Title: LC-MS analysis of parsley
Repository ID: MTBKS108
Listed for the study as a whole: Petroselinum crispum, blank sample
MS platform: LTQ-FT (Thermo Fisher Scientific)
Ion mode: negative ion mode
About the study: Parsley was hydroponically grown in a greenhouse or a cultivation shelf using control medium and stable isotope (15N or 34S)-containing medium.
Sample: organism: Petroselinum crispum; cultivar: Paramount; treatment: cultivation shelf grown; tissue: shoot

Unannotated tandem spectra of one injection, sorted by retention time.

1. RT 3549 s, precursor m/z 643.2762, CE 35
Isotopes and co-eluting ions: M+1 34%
peak 402.2952 / 12.1, peak 444.3887 / 11.3, peak 448.2698 / 6.0, peak 488.2326 / 9.5, peak 507.2875 / 3.4, peak 508.3362 / 3.3,
peak 520.2641 / 26.2, peak 525.3859 / 13.8, peak 567.3582 / 32.2, peak 570.3532 / 5.8, peak 599.3176 / 3.2, peak 611.2526 / 100.0,
peak 615.2274 / 2.4

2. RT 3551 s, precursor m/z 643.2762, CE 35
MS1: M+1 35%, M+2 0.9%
peak 402.3174 / 11.8, peak 444.2480 / 10.4, peak 448.3578 / 5.2, peak 488.1822 / 11.0, peak 507.2390 / 3.1, peak 508.3336 / 3.4,
peak 520.2451 / 30.8, peak 523.3221 / 2.2, peak 525.4074 / 14.7, peak 567.3172 / 37.2, peak 570.4077 / 5.7, peak 599.3657 / 3.6,
peak 610.5640 / 9.8, peak 611.3293 / 100.0, peak 615.3701 / 2.7

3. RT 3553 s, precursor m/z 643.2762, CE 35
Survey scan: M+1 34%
peak 402.2388 / 13.2, peak 444.2993 / 9.5, peak 448.3428 / 7.1, peak 475.2248 / 2.2, peak 488.1893 / 9.8, peak 507.2241 / 3.7,
peak 508.3207 / 3.4, peak 520.2457 / 21.6, peak 521.2519 / 2.1, peak 525.3922 / 11.8, peak 567.3323 / 35.4, peak 570.3347 / 5.0,
peak 583.5238 / 2.4, peak 599.4098 / 3.1, peak 611.3381 / 100.0

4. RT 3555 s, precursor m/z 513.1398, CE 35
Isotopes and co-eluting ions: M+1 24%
peak 162.9693 / 53.3, peak 349.2273 / 100.0, peak 367.1251 / 54.3, peak 469.1954 / 30.3

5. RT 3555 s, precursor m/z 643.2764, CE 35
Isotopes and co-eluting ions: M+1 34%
peak 402.3802 / 10.6, peak 444.3733 / 12.0, peak 448.3583 / 5.3, peak 488.2704 / 9.3, peak 507.2237 / 3.6, peak 508.3773 / 2.8,
peak 520.2340 / 24.4, peak 521.3543 / 2.1, peak 525.4355 / 13.7, peak 567.3303 / 30.3, peak 569.3968 / 2.2, peak 570.4189 / 5.3,
peak 599.2720 / 4.0, peak 611.3484 / 100.0

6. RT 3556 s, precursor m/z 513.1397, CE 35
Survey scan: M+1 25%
peak 162.9928 / 53.6, peak 307.0722 / 2.3, peak 349.2162 / 100.0, peak 367.1922 / 63.2, peak 409.0726 / 2.8, peak 469.2744 / 27.5,
peak 495.3842 / 2.1

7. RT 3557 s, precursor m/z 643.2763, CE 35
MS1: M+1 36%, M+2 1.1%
peak 402.3161 / 9.5, peak 444.3539 / 11.5, peak 448.2984 / 4.4, peak 488.2664 / 8.4, peak 507.1846 / 3.8, peak 508.2307 / 2.4,
peak 520.2312 / 28.5, peak 521.2435 / 2.2, peak 525.3441 / 13.2, peak 567.2918 / 33.5, peak 570.4325 / 4.7, peak 599.3879 / 4.4,
peak 610.3522 / 3.4, peak 611.4155 / 100.0, peak 615.4156 / 2.5

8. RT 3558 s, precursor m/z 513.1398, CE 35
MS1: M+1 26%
peak 163.0776 / 47.0, peak 349.1186 / 100.0, peak 367.2195 / 59.9, peak 469.2413 / 24.5

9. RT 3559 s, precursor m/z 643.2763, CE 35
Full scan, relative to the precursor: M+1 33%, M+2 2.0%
peak 402.2512 / 9.9, peak 444.2685 / 11.3, peak 448.3828 / 6.5, peak 488.2094 / 10.6, peak 507.2402 / 4.4, peak 508.4023 / 3.8,
peak 520.2462 / 24.1, peak 525.3194 / 12.8, peak 567.3649 / 34.2, peak 569.1605 / 2.1, peak 570.3737 / 5.7, peak 599.3942 / 3.8,
peak 610.4079 / 7.2, peak 611.3043 / 100.0

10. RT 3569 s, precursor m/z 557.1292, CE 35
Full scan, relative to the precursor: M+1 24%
peak 471.1702 / 2.3, peak 513.1286 / 100.0

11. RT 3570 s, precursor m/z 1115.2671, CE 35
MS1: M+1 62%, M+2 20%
peak 863.4045 / 3.0, peak 1027.2891 / 100.0, peak 1029.2122 / 2.4, peak 1071.0410 / 25.4

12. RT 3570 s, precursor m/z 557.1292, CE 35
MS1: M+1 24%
peak 513.5168 / 42.0, peak 514.2361 / 100.0, peak 535.5810 / 5.2

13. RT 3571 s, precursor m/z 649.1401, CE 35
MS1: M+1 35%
peak 272.0618 / 16.4, peak 273.0550 / 8.9, peak 374.3642 / 2.6, peak 375.4000 / 3.9, peak 398.9824 / 2.2, peak 477.2368 / 4.8,
peak 505.3271 / 2.7, peak 547.3775 / 4.6, peak 549.3589 / 2.5, peak 573.6984 / 3.7, peak 586.1001 / 3.8, peak 587.1859 / 2.7,
peak 603.5524 / 4.7, peak 605.2147 / 100.0, peak 615.9294 / 3.0, peak 617.5529 / 2.6, peak 630.2019 / 4.7, peak 631.3314 / 11.7

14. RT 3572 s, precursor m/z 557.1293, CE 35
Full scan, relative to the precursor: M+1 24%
peak 349.1958 / 2.4, peak 471.0935 / 2.7, peak 513.2374 / 100.0

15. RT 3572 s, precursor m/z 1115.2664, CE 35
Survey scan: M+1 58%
peak 863.1749 / 3.9, peak 985.1929 / 4.1, peak 1027.2845 / 100.0, peak 1029.1498 / 6.7, peak 1053.1971 / 2.9, peak 1070.9965 / 23.4

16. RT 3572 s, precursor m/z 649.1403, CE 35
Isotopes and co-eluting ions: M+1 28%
peak 211.1734 / 2.3, peak 254.2182 / 2.4, peak 272.1719 / 6.5, peak 274.2388 / 2.2, peak 375.3860 / 2.5, peak 508.3021 / 2.1,
peak 516.3992 / 3.0, peak 547.5905 / 2.0, peak 561.4825 / 2.8, peak 563.1180 / 3.6, peak 589.5324 / 4.4, peak 604.7538 / 5.3,
peak 605.3687 / 100.0, peak 629.7348 / 4.4, peak 630.4039 / 7.5, peak 631.4830 / 2.8

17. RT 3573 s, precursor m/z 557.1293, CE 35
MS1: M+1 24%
peak 349.1420 / 3.0, peak 470.2026 / 2.3, peak 472.1620 / 3.5, peak 511.2470 / 2.1, peak 514.2765 / 100.0, peak 535.3665 / 5.1

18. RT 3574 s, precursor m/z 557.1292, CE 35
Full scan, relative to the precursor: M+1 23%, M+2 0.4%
peak 349.2664 / 2.5, peak 471.2564 / 3.6, peak 513.1753 / 100.0

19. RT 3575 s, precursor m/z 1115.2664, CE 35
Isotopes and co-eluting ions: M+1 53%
peak 863.4912 / 2.6, peak 985.1490 / 2.7, peak 1027.2546 / 100.0, peak 1028.9375 / 4.3, peak 1070.9771 / 28.4

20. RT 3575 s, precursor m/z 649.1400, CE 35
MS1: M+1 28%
peak 272.1645 / 6.9, peak 374.2695 / 3.7, peak 417.3839 / 2.2, peak 563.2998 / 3.1, peak 574.4594 / 2.6, peak 605.2653 / 100.0,
peak 606.5689 / 2.2, peak 607.4918 / 2.2, peak 611.1431 / 5.8, peak 613.1058 / 2.4, peak 617.3909 / 7.4, peak 630.4274 / 8.6,
peak 631.2449 / 13.2

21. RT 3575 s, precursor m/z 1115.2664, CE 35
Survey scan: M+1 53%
peak 1027.2384 / 100.0, peak 1028.2581 / 73.9, peak 1029.1526 / 2.8, peak 1030.0304 / 3.0, peak 1053.4419 / 3.7, peak 1071.0472 / 27.3,
peak 1072.0638 / 17.6

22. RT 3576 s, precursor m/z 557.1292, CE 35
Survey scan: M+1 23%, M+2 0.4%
peak 472.2446 / 3.5, peak 513.5803 / 25.8, peak 514.2401 / 100.0, peak 535.6061 / 4.8

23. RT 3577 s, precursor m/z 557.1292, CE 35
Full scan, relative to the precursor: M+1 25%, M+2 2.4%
peak 513.2354 / 100.0

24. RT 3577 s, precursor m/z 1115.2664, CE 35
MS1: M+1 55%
peak 863.3947 / 2.2, peak 985.2300 / 3.5, peak 1027.2874 / 100.0, peak 1029.0444 / 5.4, peak 1070.5205 / 2.6, peak 1071.1472 / 25.4,
peak 1097.3673 / 2.3

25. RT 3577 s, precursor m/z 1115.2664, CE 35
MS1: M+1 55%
peak 985.7087 / 3.0, peak 1027.2002 / 100.0, peak 1028.2715 / 95.6, peak 1030.0122 / 4.3, peak 1071.0927 / 28.1, peak 1072.1628 / 33.3

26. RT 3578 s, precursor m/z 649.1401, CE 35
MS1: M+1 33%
peak 273.1734 / 3.2, peak 399.2717 / 2.0, peak 422.4905 / 2.1, peak 444.8674 / 4.5, peak 524.6343 / 6.5, peak 572.4814 / 2.0,
peak 605.2470 / 100.0, peak 610.9495 / 3.4, peak 613.4309 / 3.1, peak 626.6218 / 3.7, peak 630.2693 / 7.9, peak 631.2861 / 11.2

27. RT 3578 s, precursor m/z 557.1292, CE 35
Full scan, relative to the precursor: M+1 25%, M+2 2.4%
peak 471.9473 / 5.1, peak 514.1130 / 100.0, peak 535.5649 / 3.0, peak 540.1537 / 2.2

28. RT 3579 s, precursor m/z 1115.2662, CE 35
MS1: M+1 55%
peak 863.1987 / 2.9, peak 985.1938 / 4.2, peak 1027.2623 / 100.0, peak 1028.9060 / 5.0, peak 1071.0293 / 37.0

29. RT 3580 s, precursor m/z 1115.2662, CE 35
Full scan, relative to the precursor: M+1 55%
peak 863.1398 / 2.6, peak 984.9318 / 2.1, peak 1027.2335 / 96.3, peak 1028.2302 / 100.0, peak 1029.2479 / 4.1, peak 1030.0126 / 7.5,
peak 1071.0433 / 24.0, peak 1072.0281 / 34.0, peak 1098.1125 / 2.6

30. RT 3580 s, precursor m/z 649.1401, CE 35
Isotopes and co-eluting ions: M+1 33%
peak 272.0914 / 3.2, peak 313.0144 / 2.3, peak 376.3807 / 3.5, peak 485.4370 / 2.1, peak 511.4810 / 3.4, peak 563.2800 / 5.2,
peak 580.2427 / 2.2, peak 586.5671 / 2.3, peak 602.7518 / 3.6, peak 605.2287 / 100.0, peak 611.0648 / 2.2, peak 613.2468 / 5.7,
peak 616.3038 / 5.5, peak 617.1817 / 6.4, peak 626.8343 / 4.5, peak 630.0890 / 8.1, peak 631.2684 / 13.5, peak 639.5126 / 5.5

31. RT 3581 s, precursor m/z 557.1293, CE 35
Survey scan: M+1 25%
peak 472.1100 / 3.0, peak 513.5563 / 28.7, peak 514.3226 / 100.0, peak 535.7257 / 13.1, peak 540.2238 / 2.9

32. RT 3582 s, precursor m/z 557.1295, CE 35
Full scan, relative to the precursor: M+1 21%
peak 513.1690 / 100.0

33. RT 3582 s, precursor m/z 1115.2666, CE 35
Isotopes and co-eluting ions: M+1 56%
peak 985.2307 / 2.8, peak 1027.2247 / 100.0, peak 1029.0564 / 7.0, peak 1071.0178 / 28.8

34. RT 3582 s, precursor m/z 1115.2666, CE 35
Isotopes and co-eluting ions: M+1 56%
peak 863.3397 / 2.2, peak 985.2908 / 2.7, peak 986.3643 / 2.0, peak 1027.2047 / 97.9, peak 1028.2153 / 100.0, peak 1029.3718 / 4.8,
peak 1030.2207 / 7.1, peak 1071.0106 / 26.2, peak 1072.0625 / 22.5, peak 1079.7137 / 2.3, peak 1098.1655 / 2.1

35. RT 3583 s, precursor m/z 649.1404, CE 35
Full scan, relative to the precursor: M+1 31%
peak 471.0106 / 3.6, peak 496.3187 / 2.5, peak 513.2272 / 2.0, peak 561.2489 / 2.5, peak 563.1597 / 4.0, peak 594.9692 / 2.5,
peak 605.2172 / 100.0, peak 613.2490 / 6.1, peak 630.3657 / 4.7, peak 631.2271 / 9.3

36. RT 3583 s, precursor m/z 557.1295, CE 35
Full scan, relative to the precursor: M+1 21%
peak 472.2971 / 3.0, peak 513.4935 / 24.4, peak 514.3173 / 100.0, peak 535.7172 / 5.6

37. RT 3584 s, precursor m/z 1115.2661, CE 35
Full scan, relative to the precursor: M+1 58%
peak 985.2979 / 3.4, peak 1027.2825 / 100.0, peak 1029.2147 / 7.7, peak 1070.5768 / 4.2, peak 1071.1942 / 18.6

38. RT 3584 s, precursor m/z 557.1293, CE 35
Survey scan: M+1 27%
peak 471.2333 / 4.0, peak 513.1384 / 100.0

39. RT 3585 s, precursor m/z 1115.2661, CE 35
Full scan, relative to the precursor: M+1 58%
peak 985.1581 / 4.8, peak 986.2648 / 4.8, peak 1027.1761 / 93.2, peak 1028.2239 / 100.0, peak 1029.0776 / 2.7, peak 1030.2173 / 4.1,
peak 1070.9836 / 21.5, peak 1072.1117 / 28.7, peak 1098.1079 / 2.3

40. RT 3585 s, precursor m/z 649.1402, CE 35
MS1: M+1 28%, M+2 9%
peak 261.2563 / 2.8, peak 313.3143 / 2.0, peak 361.2141 / 3.3, peak 449.3665 / 2.5, peak 547.3582 / 6.2, peak 567.5516 / 2.0,
peak 572.5406 / 2.8, peak 591.4773 / 4.3, peak 603.3433 / 7.3, peak 604.4993 / 9.1, peak 605.3043 / 100.0, peak 606.6611 / 4.6,
peak 611.2828 / 3.3, peak 615.6936 / 2.2, peak 616.3766 / 2.5, peak 621.4435 / 3.3, peak 630.4855 / 13.9, peak 631.4388 / 14.9

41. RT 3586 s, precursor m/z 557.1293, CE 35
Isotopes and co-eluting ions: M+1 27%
peak 472.0302 / 2.5, peak 514.0866 / 100.0, peak 535.6913 / 8.2

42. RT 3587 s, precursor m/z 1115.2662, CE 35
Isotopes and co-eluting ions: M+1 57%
peak 863.0668 / 2.3, peak 985.2090 / 2.6, peak 1009.3234 / 2.2, peak 1027.2438 / 100.0, peak 1029.1797 / 8.3, peak 1070.9833 / 33.8

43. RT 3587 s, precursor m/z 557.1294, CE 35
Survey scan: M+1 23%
peak 349.2383 / 2.1, peak 471.2177 / 3.5, peak 513.2043 / 100.0

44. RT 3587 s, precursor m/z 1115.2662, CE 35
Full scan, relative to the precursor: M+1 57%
peak 863.1667 / 2.0, peak 985.3975 / 3.7, peak 1027.2209 / 91.9, peak 1028.3595 / 100.0, peak 1030.0554 / 6.1, peak 1070.9603 / 22.7,
peak 1072.0317 / 28.1

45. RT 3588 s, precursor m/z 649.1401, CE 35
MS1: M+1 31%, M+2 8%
peak 305.2854 / 2.2, peak 321.1948 / 2.3, peak 350.3762 / 3.0, peak 473.5352 / 2.8, peak 484.7504 / 2.2, peak 516.1989 / 4.3,
peak 603.2279 / 5.8, peak 605.1902 / 100.0, peak 605.9175 / 2.1, peak 630.3256 / 7.3, peak 631.1846 / 12.0

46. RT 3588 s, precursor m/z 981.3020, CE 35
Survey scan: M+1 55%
peak 574.5176 / 2.9, peak 588.5975 / 3.7, peak 631.1761 / 2.6, peak 681.1403 / 3.5, peak 711.2223 / 2.9, peak 864.4946 / 13.6,
peak 867.5896 / 5.3, peak 920.5139 / 5.1, peak 922.7640 / 3.3, peak 937.2079 / 100.0, peak 948.6447 / 3.6, peak 953.4270 / 5.5,
peak 963.3486 / 3.7

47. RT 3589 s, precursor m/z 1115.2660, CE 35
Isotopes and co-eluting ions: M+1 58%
peak 727.3517 / 2.0, peak 985.3088 / 3.1, peak 1027.1641 / 100.0, peak 1029.0377 / 7.2, peak 1070.9834 / 25.6

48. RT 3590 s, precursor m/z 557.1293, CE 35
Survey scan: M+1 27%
peak 471.2491 / 3.3, peak 513.1625 / 100.0, peak 535.1333 / 2.3

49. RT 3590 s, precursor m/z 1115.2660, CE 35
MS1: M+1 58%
peak 863.0233 / 2.4, peak 864.4004 / 3.4, peak 983.8667 / 2.2, peak 986.2788 / 6.2, peak 1027.1934 / 93.8, peak 1028.2072 / 100.0,
peak 1029.2025 / 9.3, peak 1030.2236 / 5.0, peak 1070.9492 / 19.7, peak 1072.1335 / 34.4

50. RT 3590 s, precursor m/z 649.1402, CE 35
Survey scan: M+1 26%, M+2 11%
peak 468.4617 / 2.4, peak 471.3873 / 2.8, peak 503.4863 / 2.0, peak 560.7155 / 4.2, peak 563.1607 / 2.6, peak 566.2304 / 2.0,
peak 584.6810 / 2.0, peak 586.3354 / 4.0, peak 598.4741 / 2.2, peak 601.6956 / 2.5, peak 603.1779 / 2.5, peak 605.1703 / 100.0,
peak 607.4772 / 3.6, peak 617.2690 / 5.0, peak 626.6998 / 5.3, peak 630.4138 / 9.0, peak 631.3835 / 20.2

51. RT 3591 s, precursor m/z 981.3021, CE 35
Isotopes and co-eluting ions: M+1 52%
peak 389.2684 / 2.2, peak 671.4088 / 2.1, peak 679.7318 / 2.7, peak 753.1928 / 2.0, peak 842.3276 / 4.3, peak 891.0308 / 2.2,
peak 895.3502 / 2.2, peak 900.9016 / 5.0, peak 919.2633 / 8.1, peak 934.4231 / 2.7, peak 936.2554 / 9.6, peak 937.3716 / 100.0,
peak 962.6025 / 10.1

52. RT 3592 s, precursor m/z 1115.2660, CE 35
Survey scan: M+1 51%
peak 863.3456 / 2.7, peak 1027.1814 / 100.0, peak 1029.0112 / 3.7, peak 1071.0748 / 25.6

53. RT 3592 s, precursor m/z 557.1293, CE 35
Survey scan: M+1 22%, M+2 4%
peak 513.2031 / 100.0

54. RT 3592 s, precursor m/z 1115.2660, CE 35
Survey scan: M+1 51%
peak 1027.2432 / 38.7, peak 1028.1956 / 100.0, peak 1029.2166 / 2.9, peak 1030.1018 / 4.9, peak 1071.1051 / 13.6, peak 1072.0980 / 25.6

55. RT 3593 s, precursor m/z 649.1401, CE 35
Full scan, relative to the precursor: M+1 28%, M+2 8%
peak 490.5518 / 2.1, peak 565.0801 / 2.5, peak 588.2982 / 3.4, peak 603.6000 / 2.6, peak 605.2171 / 100.0, peak 611.2312 / 2.8,
peak 617.3920 / 2.7, peak 630.3430 / 14.0, peak 631.4157 / 9.3

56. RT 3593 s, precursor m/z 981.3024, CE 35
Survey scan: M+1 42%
peak 485.3133 / 3.9, peak 617.3292 / 3.5, peak 649.8794 / 6.2, peak 717.0800 / 3.8, peak 803.7469 / 4.4, peak 847.1967 / 2.8,
peak 874.9878 / 4.4, peak 890.1139 / 7.3, peak 895.1364 / 2.9, peak 897.2592 / 2.8, peak 908.6995 / 5.9, peak 910.5020 / 3.5,
peak 919.3275 / 2.3, peak 935.8958 / 6.6, peak 937.4254 / 100.0, peak 938.4598 / 3.0, peak 948.4409 / 8.0, peak 963.6973 / 3.3

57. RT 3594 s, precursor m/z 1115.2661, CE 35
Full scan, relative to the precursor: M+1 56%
peak 985.2760 / 3.7, peak 1027.2064 / 100.0, peak 1029.0476 / 5.8, peak 1071.1091 / 24.0

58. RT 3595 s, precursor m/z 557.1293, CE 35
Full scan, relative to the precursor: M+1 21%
peak 349.2936 / 2.1, peak 471.1857 / 6.4, peak 513.1889 / 100.0

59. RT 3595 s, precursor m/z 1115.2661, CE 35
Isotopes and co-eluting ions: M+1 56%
peak 1026.5674 / 4.0, peak 1027.2568 / 61.7, peak 1028.2832 / 100.0, peak 1029.2883 / 5.2, peak 1030.1726 / 4.2, peak 1071.0400 / 11.5,
peak 1072.1440 / 31.0

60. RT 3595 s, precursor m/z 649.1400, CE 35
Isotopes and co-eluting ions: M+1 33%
peak 490.4146 / 2.8, peak 567.4813 / 2.1, peak 603.3470 / 7.0, peak 605.2363 / 100.0, peak 630.4186 / 10.4, peak 631.2523 / 8.0
